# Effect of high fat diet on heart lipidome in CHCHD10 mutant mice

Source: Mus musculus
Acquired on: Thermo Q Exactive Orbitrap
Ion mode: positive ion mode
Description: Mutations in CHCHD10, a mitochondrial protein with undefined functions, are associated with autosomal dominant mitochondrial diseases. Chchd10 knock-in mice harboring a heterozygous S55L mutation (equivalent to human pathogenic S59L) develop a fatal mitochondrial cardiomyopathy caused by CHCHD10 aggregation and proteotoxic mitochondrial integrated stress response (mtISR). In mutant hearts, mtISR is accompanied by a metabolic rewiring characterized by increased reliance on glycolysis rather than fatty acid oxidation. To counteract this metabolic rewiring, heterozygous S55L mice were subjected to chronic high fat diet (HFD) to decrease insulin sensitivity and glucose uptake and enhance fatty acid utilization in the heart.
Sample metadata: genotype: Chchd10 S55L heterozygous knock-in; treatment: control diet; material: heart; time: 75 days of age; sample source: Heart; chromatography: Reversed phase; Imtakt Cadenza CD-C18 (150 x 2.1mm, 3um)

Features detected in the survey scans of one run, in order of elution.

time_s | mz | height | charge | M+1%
390 | 571.304 | 2.3e5 | - | -
390 | 877.801 | 1.9e5 | - | -
390 | 983.686 | 1.9e5 | - | -
390 | 527.306 | 1.8e5 | - | -
392 | 336.325 | 3.1e6 | 1 | 28
392 | 966.650 | 2.7e6 | 1 | 53
392 | 376.317 | 1.4e6 | 1 | 27
392 | 988.632 | 1.2e6 | 1 | 68
392 | 972.688 | 5.8e5 | - | -
392 | 1010.613 | 5.5e5 | - | -
392 | 319.299 | 5.2e5 | 1 | 25
392 | 399.394 | 5.0e5 | 1 | 31
392 | 392.292 | 4.7e5 | - | -
392 | 546.355 | 2.5e5 | 1 | 54
392 | 588.471 | 2.3e5 | - | -
392 | 1004.601 | 2.3e5 | - | -
392 | 398.373 | 2.0e5 | - | -
392 | 965.644 | 1.9e5 | - | -
392 | 1023.634 | 1.8e5 | 1 | 74
393 | 570.352 | 1.2e6 | 1 | 31
393 | 518.264 | 9.6e5 | 1 | 26
393 | 524.271 | 7.1e5 | 1 | 27
393 | 462.296 | 6.1e5 | 1 | 25
393 | 959.606 | 6.0e5 | 1 | 57
393 | 586.327 | 3.9e5 | 1 | 21
393 | 981.588 | 2.8e5 | - | -
393 | 1001.654 | 1.9e5 | - | -
394 | 511.358 | 9.3e5 | - | -
394 | 438.378 | 3.8e5 | - | -
394 | 1125.630 | 3.2e5 | - | -
394 | 506.324 | 1.9e5 | - | -
395 | 502.325 | 1.8e6 | 1 | 28
395 | 1109.659 | 1.5e6 | 1 | 57
395 | 1087.677 | 1.3e6 | 1 | 56
395 | 1080.633 | 8.9e5 | 1 | 53
395 | 1102.613 | 8.1e5 | 1 | 59
395 | 518.300 | 6.9e5 | 1 | 26
395 | 420.331 | 5.3e5 | - | -
395 | 1131.642 | 4.2e5 | 1 | 61
395 | 1124.594 | 3.6e5 | - | -
396 | 341.304 | 3.5e6 | 1 | 23
396 | 639.287 | 1.1e6 | 1 | 35
396 | 618.360 | 4.7e5 | 1 | 27
396 | 661.270 | 4.0e5 | - | -
396 | 312.361 | 2.7e5 | 1 | 28
396 | 543.414 | 2.5e5 | 1 | 42
396 | 713.284 | 2.3e5 | - | -
396 | 1147.606 | 2.0e5 | - | -
397 | 742.499 | 1.9e6 | 1 | 49
397 | 645.297 | 1.9e6 | 1 | 30
397 | 565.312 | 9.0e5 | 1 | 33
397 | 646.391 | 4.7e5 | 1 | 36
397 | 600.349 | 3.5e5 | - | -
397 | 707.267 | 2.7e5 | 1 | 48
397 | 898.148 | 2.2e5 | - | -
397 | 654.244 | 2.2e5 | - | -
397 | 755.493 | 2.0e5 | - | -
399 | 735.396 | 1.2e6 | 1 | 55
399 | 741.477 | 5.1e5 | - | -
399 | 636.422 | 3.4e5 | 1 | 44
399 | 876.798 | 1.9e5 | - | -
399 | 730.275 | 1.9e5 | - | -
400 | 719.422 | 1.0e6 | 1 | 44
400 | 536.370 | 7.3e5 | 1 | 34
400 | 768.373 | 3.1e5 | 1 | 45
400 | 824.386 | 2.7e5 | - | -
400 | 703.572 | 2.2e5 | - | -
400 | 348.289 | 2.0e5 | - | -
400 | 536.165 | 1.9e5 | 1 | 47
400 | 584.472 | 1.9e5 | - | -
401 | 526.313 | 3.2e6 | 1 | 25
401 | 681.341 | 2.6e6 | - | -
401 | 784.583 | 2.4e6 | 1 | 44
401 | 782.567 | 1.8e6 | 1 | 46
401 | 700.312 | 1.7e6 | 1 | 37
401 | 696.379 | 1.7e6 | - | -
401 | 710.392 | 1.5e6 | 1 | 37
401 | 806.567 | 9.3e5 | 1 | 69
401 | 695.357 | 8.7e5 | - | -
401 | 808.582 | 6.4e5 | 1 | 71
401 | 792.409 | 5.5e5 | 1 | 36
401 | 397.378 | 5.2e5 | 1 | 26
401 | 526.430 | 4.6e5 | 1 | 30
401 | 678.330 | 4.0e5 | - | -
401 | 424.362 | 3.4e5 | 1 | 21
401 | 878.579 | 3.2e5 | 1 | 74
401 | 834.599 | 2.5e5 | 1 | 81
401 | 597.332 | 2.5e5 | - | -
401 | 732.552 | 1.9e5 | - | -
401 | 540.446 | 1.9e5 | - | -
402 | 335.294 | 9.9e5 | 1 | 27
402 | 548.294 | 7.1e5 | 1 | 29
402 | 680.346 | 3.5e5 | - | -
402 | 581.242 | 3.1e5 | 1 | 41
402 | 390.276 | 2.5e5 | - | -
402 | 453.440 | 2.2e5 | - | -
402 | 396.357 | 2.0e5 | - | -
403 | 374.302 | 1.0e6 | 1 | 27
403 | 427.360 | 3.1e5 | - | -
403 | 570.277 | 2.9e5 | - | -
404 | 358.367 | 2.7e6 | 1 | 27
404 | 506.360 | 1.9e6 | 1 | 32
406 | 504.341 | 5.2e5 | 1 | 25
406 | 623.348 | 5.1e5 | 1 | 34
407 | 532.337 | 1.1e6 | 1 | 29
407 | 452.373 | 5.4e5 | 1 | 31
407 | 506.324 | 2.6e5 | 1 | 28
407 | 380.336 | 2.0e5 | 1 | 20
408 | 324.289 | 1.0e6 | 1 | 23
408 | 574.386 | 2.3e5 | 1 | 34
413 | 508.376 | 3.5e6 | 1 | 28
413 | 536.371 | 9.5e5 | 1 | 31
413 | 693.493 | 2.1e5 | 2 | 67
414 | 460.279 | 2.5e6 | 1 | 23
414 | 650.438 | 1.4e6 | 1 | 38
414 | 482.261 | 9.5e5 | 1 | 24
414 | 430.390 | 2.4e5 | 1 | 29
414 | 476.253 | 2.4e5 | 1 | 19
414 | 513.319 | 2.4e5 | 1 | 30
414 | 530.358 | 2.3e5 | 1 | 32
414 | 495.308 | 2.1e5 | 1 | 29
414 | 535.300 | 2.0e5 | 1 | 28
414 | 875.587 | 1.8e5 | 1 | 59
419 | 393.297 | 2.9e5 | - | -
419 | 676.454 | 2.1e5 | - | -
420 | 314.341 | 2.0e5 | 1 | 21
423 | 468.308 | 1.2e6 | 1 | 28
423 | 490.290 | 2.9e5 | 1 | 33
424 | 454.389 | 3.3e6 | 1 | 29
424 | 486.295 | 1.2e6 | 1 | 25
424 | 508.277 | 5.0e5 | 1 | 27
424 | 440.314 | 4.6e5 | 1 | 25
425 | 280.263 | 2.3e5 | 1 | 17
425 | 496.420 | 2.0e5 | - | -
426 | 722.515 | 2.3e5 | 1 | 39
428 | 390.313 | 2.0e5 | 1 | 21
430 | 546.353 | 1.6e6 | 1 | 30
430 | 562.326 | 2.4e5 | 1 | 33
430 | 638.402 | 1.8e5 | 1 | 40
431 | 466.330 | 3.1e5 | 1 | 33
435 | 550.386 | 1.1e6 | 1 | 31
435 | 270.315 | 9.6e5 | 1 | 21
435 | 563.265 | 2.7e5 | 1 | 35
435 | 751.535 | 2.3e5 | 2 | 87
438 | 472.399 | 2.8e5 | 1 | 30
439 | 480.404 | 4.3e5 | 1 | 31
439 | 327.300 | 4.1e5 | 1 | 22
439 | 326.378 | 3.1e5 | 1 | 22
444 | 299.258 | 2.0e5 | - | -
445 | 666.309 | 7.3e5 | - | -
445 | 554.175 | 7.1e5 | 1 | 36
445 | 371.100 | 5.3e5 | - | -
445 | 625.312 | 3.2e5 | - | -
446 | 604.309 | 5.4e5 | - | -
446 | 624.295 | 3.3e5 | - | -
447 | 1154.691 | 1.3e6 | 1 | 59
447 | 805.025 | 8.8e5 | 2 | 100
447 | 388.342 | 8.7e5 | - | -
447 | 1074.192 | 8.4e5 | 2 | 139
447 | 552.329 | 7.0e5 | 1 | 33
447 | 687.279 | 5.8e5 | - | -
447 | 524.052 | 3.0e5 | - | -
448 | 1085.688 | 3.8e6 | 1 | 50
448 | 808.032 | 3.3e6 | 2 | 89
448 | 1070.216 | 3.1e6 | 1 | 41
448 | 543.342 | 1.3e6 | 2 | 72
448 | 608.323 | 1.2e6 | 1 | 46
448 | 679.475 | 1.2e6 | 1 | 35
448 | 1059.222 | 9.5e5 | 2 | 109
448 | 550.827 | 7.0e5 | - | -
448 | 622.407 | 6.9e5 | - | -
448 | 1109.192 | 6.2e5 | - | -
448 | 780.557 | 5.9e5 | - | -
448 | 504.306 | 5.7e5 | - | -
449 | 341.304 | 7.9e5 | - | -
449 | 551.329 | 7.9e5 | - | -
449 | 1112.203 | 6.1e5 | 2 | 113
449 | 1137.705 | 5.7e5 | - | -
449 | 786.598 | 4.9e5 | - | -
449 | 568.335 | 3.1e5 | - | -
449 | 733.436 | 3.0e5 | - | -
449 | 535.356 | 2.5e5 | - | -
451 | 482.323 | 2.9e6 | 1 | 21
451 | 614.340 | 2.1e6 | 1 | 40
451 | 374.362 | 1.0e6 | 1 | 22
451 | 1027.668 | 5.1e5 | - | -
451 | 630.305 | 4.6e5 | - | -
451 | 506.344 | 3.6e5 | - | -
452 | 631.329 | 1.8e6 | 1 | 31
452 | 1073.748 | 1.6e6 | 1 | 44
452 | 487.278 | 4.7e5 | - | -
452 | 781.058 | 4.1e5 | - | -
453 | 572.367 | 1.6e6 | 1 | 30
453 | 582.421 | 4.8e5 | - | -
453 | 626.295 | 4.4e5 | - | -
453 | 647.302 | 4.2e5 | - | -
453 | 526.428 | 3.3e5 | - | -
453 | 623.288 | 2.9e5 | - | -
454 | 809.576 | 3.8e5 | 1 | 43
454 | 497.343 | 2.4e5 | - | -
454 | 699.317 | 2.2e5 | - | -
454 | 637.339 | 2.0e5 | - | -
455 | 482.404 | 2.9e5 | - | -
455 | 540.446 | 2.6e5 | - | -
456 | 784.577 | 5.5e5 | 1 | 48
456 | 714.534 | 2.2e5 | 1 | 41
458 | 452.312 | 2.4e5 | 1 | 20
459 | 300.289 | 8.6e5 | 1 | 18
461 | 694.464 | 5.8e5 | 1 | 42
461 | 563.348 | 4.3e5 | 1 | 43
462 | 541.366 | 3.7e5 | 1 | 31
462 | 411.303 | 2.1e5 | 1 | 20
464 | 650.438 | 2.3e5 | - | -
465 | 354.336 | 1.4e6 | 1 | 25
465 | 510.355 | 3.6e5 | 1 | 25
465 | 1049.649 | 3.3e5 | 1 | 54
465 | 399.394 | 3.1e5 | - | -
465 | 940.195 | 2.8e5 | 1 | 41
466 | 562.326 | 2.8e6 | 1 | 28
466 | 740.550 | 9.4e5 | 1 | 40
466 | 670.510 | 2.5e5 | 1 | 32
466 | 810.602 | 2.1e5 | 1 | 36
466 | 627.675 | 2.1e5 | 1 | 56
466 | 604.229 | 2.0e5 | - | -
467 | 520.280 | 3.2e6 | 1 | 24
467 | 464.313 | 2.4e6 | 1 | 28
467 | 1007.603 | 1.9e6 | 1 | 44
467 | 341.304 | 1.8e6 | 1 | 22
467 | 1027.667 | 1.1e6 | 1 | 55
467 | 1001.588 | 7.5e5 | 1 | 57
467 | 1005.686 | 6.9e5 | 1 | 51
467 | 1029.585 | 6.7e5 | 1 | 66
467 | 376.318 | 6.5e5 | - | -
467 | 566.276 | 5.3e5 | 1 | 32
467 | 594.274 | 3.7e5 | 1 | 23
467 | 986.122 | 3.2e5 | 1 | 26
467 | 1019.556 | 2.6e5 | 1 | 74
467 | 1039.539 | 2.4e5 | - | -
467 | 1016.549 | 2.4e5 | 1 | 90
467 | 310.309 | 2.3e5 | - | -
467 | 583.444 | 2.3e5 | 1 | 25
467 | 1041.541 | 2.2e5 | 1 | 67
467 | 603.222 | 2.0e5 | - | -
468 | 526.287 | 3.3e6 | 1 | 26
468 | 336.325 | 7.8e5 | 1 | 26
468 | 1023.571 | 4.8e5 | 1 | 55
468 | 786.599 | 4.3e5 | 1 | 43
468 | 588.258 | 4.2e5 | 1 | 30
468 | 996.612 | 3.2e5 | 2 | 66
468 | 838.597 | 3.2e5 | 2 | 112
468 | 1038.534 | 1.9e5 | - | -
469 | 566.381 | 8.7e5 | 1 | 36
469 | 542.261 | 5.3e5 | 1 | 29
469 | 624.264 | 2.2e5 | 1 | 30
469 | 579.269 | 2.1e5 | 1 | 32
469 | 581.240 | 2.0e5 | 1 | 33
471 | 508.339 | 1.1e6 | 1 | 25
471 | 611.265 | 3.9e5 | 1 | 32
471 | 530.321 | 2.0e5 | - | -
472 | 326.305 | 9.4e5 | 1 | 23
473 | 496.420 | 2.3e5 | 1 | 33
474 | 696.525 | 1.2e6 | 1 | 39
474 | 342.373 | 3.1e5 | 1 | 24
474 | 626.483 | 2.5e5 | 1 | 34
475 | 373.211 | 2.8e5 | 1 | 25
475 | 435.182 | 1.9e5 | 1 | 29
477 | 664.454 | 2.5e5 | 1 | 37
478 | 867.620 | 1.9e5 | 2 | 99
479 | 538.387 | 1.9e6 | 1 | 31
482 | 654.332 | 2.4e5 | 1 | 39
483 | 652.500 | 1.3e6 | 1 | 37
483 | 508.377 | 5.4e5 | 1 | 30
493 | 608.473 | 1.0e6 | 1 | 37
495 | 678.470 | 1.4e6 | 1 | 38
495 | 560.368 | 6.5e5 | 1 | 31
497 | 510.392 | 9.2e5 | 1 | 31
498 | 282.279 | 7.8e5 | 1 | 21
499 | 431.384 | 1.1e6 | 1 | 27
499 | 408.308 | 1.0e6 | 1 | 23
499 | 424.282 | 5.6e5 | 1 | 26
499 | 444.331 | 2.4e5 | 1 | 26
500 | 430.364 | 2.5e5 | 1 | 21
502 | 902.394 | 3.4e6 | 1 | 60
502 | 930.425 | 2.0e6 | 1 | 61
502 | 907.349 | 1.7e6 | 1 | 64
502 | 986.488 | 8.2e5 | 1 | 67
502 | 923.323 | 5.8e5 | 1 | 60
502 | 496.340 | 2.8e5 | - | -
503 | 972.472 | 4.4e5 | 1 | 63
503 | 929.405 | 3.1e5 | - | -
503 | 411.182 | 3.0e5 | 1 | 25
504 | 564.447 | 7.9e5 | 1 | 32
504 | 790.558 | 2.2e5 | 1 | 46
508 | 757.648 | 3.8e5 | 1 | 44
509 | 466.329 | 3.4e6 | 1 | 27
509 | 386.325 | 2.2e6 | 1 | 24
509 | 456.405 | 1.3e6 | 1 | 30
509 | 488.311 | 9.2e5 | 1 | 25
509 | 482.420 | 8.5e5 | 1 | 35
509 | 448.296 | 4.7e5 | 1 | 24
509 | 510.293 | 3.5e5 | 1 | 26
509 | 402.300 | 3.1e5 | 1 | 22
509 | 516.284 | 2.1e5 | 1 | 21
517 | 520.421 | 4.2e5 | 1 | 33
519 | 496.340 | 7.6e5 | 1 | 28
519 | 518.322 | 2.1e5 | 1 | 25
520 | 326.378 | 1.2e6 | 1 | 25
523 | 431.384 | 6.4e5 | 1 | 25
524 | 312.362 | 1.5e6 | 1 | 23
524 | 628.195 | 5.6e5 | 1 | 51
524 | 424.282 | 4.1e5 | 1 | 28
524 | 430.364 | 3.2e5 | 1 | 25
524 | 405.154 | 2.0e5 | 1 | 22
524 | 362.303 | 1.9e5 | 1 | 24
525 | 408.308 | 9.7e5 | 1 | 25
525 | 790.559 | 3.7e5 | 1 | 49
525 | 337.167 | 3.5e5 | 1 | 20
525 | 546.353 | 3.4e5 | 1 | 31
525 | 455.169 | 2.3e5 | 1 | 22
526 | 394.216 | 3.7e5 | 1 | 27
526 | 523.361 | 3.1e5 | - | -
528 | 968.228 | 3.7e5 | 1 | 37
528 | 574.384 | 1.9e5 | 1 | 32
529 | 539.349 | 5.4e5 | 1 | 33
529 | 517.367 | 4.7e5 | 1 | 32
529 | 474.313 | 4.4e5 | 1 | 33
529 | 387.304 | 2.9e5 | 1 | 26
530 | 552.403 | 1.1e6 | 1 | 34
530 | 298.347 | 2.3e5 | 1 | 23
536 | 565.365 | 1.2e6 | 1 | 32
536 | 543.383 | 7.4e5 | 1 | 33
536 | 413.321 | 5.6e5 | 1 | 23
538 | 581.339 | 2.4e5 | 1 | 32
543 | 355.332 | 2.1e5 | 1 | 25
545 | 334.310 | 2.8e5 | 1 | 28
549 | 574.384 | 7.8e5 | 1 | 33
549 | 578.418 | 3.4e5 | 1 | 32
550 | 742.567 | 1.9e5 | 1 | 45
551 | 925.520 | 2.2e6 | 1 | 49
551 | 947.502 | 1.2e6 | 1 | 52
551 | 337.273 | 5.8e5 | 1 | 24
551 | 969.483 | 5.3e5 | 1 | 54
551 | 942.546 | 4.1e5 | 1 | 54
551 | 907.509 | 2.3e5 | 1 | 57
551 | 991.466 | 2.0e5 | 1 | 62
551 | 963.470 | 1.9e5 | 1 | 49
556 | 511.283 | 1.8e5 | 1 | 32
558 | 552.310 | 1.9e5 | 1 | 28
563 | 698.542 | 2.0e5 | 1 | 42
564 | 490.426 | 2.4e5 | 1 | 34
570 | 328.321 | 1.8e6 | 1 | 22
570 | 569.435 | 4.8e5 | 1 | 41
570 | 604.473 | 2.4e5 | 1 | 43
570 | 350.303 | 2.1e5 | 1 | 22
570 | 625.402 | 2.0e5 | 1 | 42
573 | 368.425 | 8.4e5 | 1 | 25
575 | 342.373 | 1.4e6 | 1 | 24
575 | 510.356 | 6.2e5 | 1 | 30
575 | 755.560 | 3.0e5 | 1 | 45
575 | 760.516 | 2.5e5 | 1 | 44
575 | 480.278 | 2.4e5 | 1 | 32
575 | 498.289 | 1.8e5 | 1 | 30
576 | 654.515 | 2.8e5 | 1 | 35
580 | 951.536 | 2.2e5 | 1 | 52
588 | 947.503 | 3.0e5 | 1 | 54
588 | 926.524 | 2.4e5 | 1 | 31
589 | 610.489 | 2.2e5 | 1 | 36
598 | 365.303 | 2.7e5 | 1 | 21
603 | 284.295 | 2.1e5 | 1 | 19
609 | 310.310 | 1.1e6 | 1 | 21
612 | 996.259 | 2.6e5 | 1 | 42
612 | 538.423 | 2.1e5 | 1 | 29
617 | 510.452 | 3.0e5 | 1 | 41
619 | 702.213 | 4.0e5 | 1 | 62
620 | 774.564 | 6.3e5 | 1 | 48
620 | 484.436 | 4.6e5 | 1 | 33
623 | 800.580 | 3.6e5 | 1 | 55
624 | 818.590 | 3.3e5 | 1 | 50
629 | 927.535 | 1.1e6 | 1 | 51
629 | 949.517 | 6.7e5 | 1 | 51
629 | 971.499 | 3.2e5 | 1 | 53
629 | 337.273 | 1.9e5 | 1 | 22
630 | 336.326 | 1.6e6 | 1 | 25
630 | 319.299 | 2.7e5 | 1 | 26
636 | 284.295 | 2.2e5 | 1 | 23
639 | 354.409 | 3.2e6 | 1 | 26
639 | 391.284 | 9.6e5 | 1 | 29
640 | 413.266 | 5.4e5 | 1 | 29
641 | 340.394 | 4.0e6 | 1 | 25
641 | 774.564 | 2.8e5 | 1 | 49
649 | 326.378 | 4.7e5 | 1 | 26
650 | 567.380 | 2.6e5 | 1 | 32
652 | 593.396 | 2.4e5 | 1 | 38
654 | 786.528 | 3.1e5 | 1 | 50
654 | 791.483 | 2.4e5 | 1 | 48
656 | 393.297 | 8.0e5 | 1 | 24
657 | 416.373 | 2.4e5 | 1 | 26
657 | 408.279 | 2.3e5 | 1 | 24
665 | 860.543 | 2.2e5 | 1 | 48
666 | 606.450 | 2.3e5 | 1 | 38
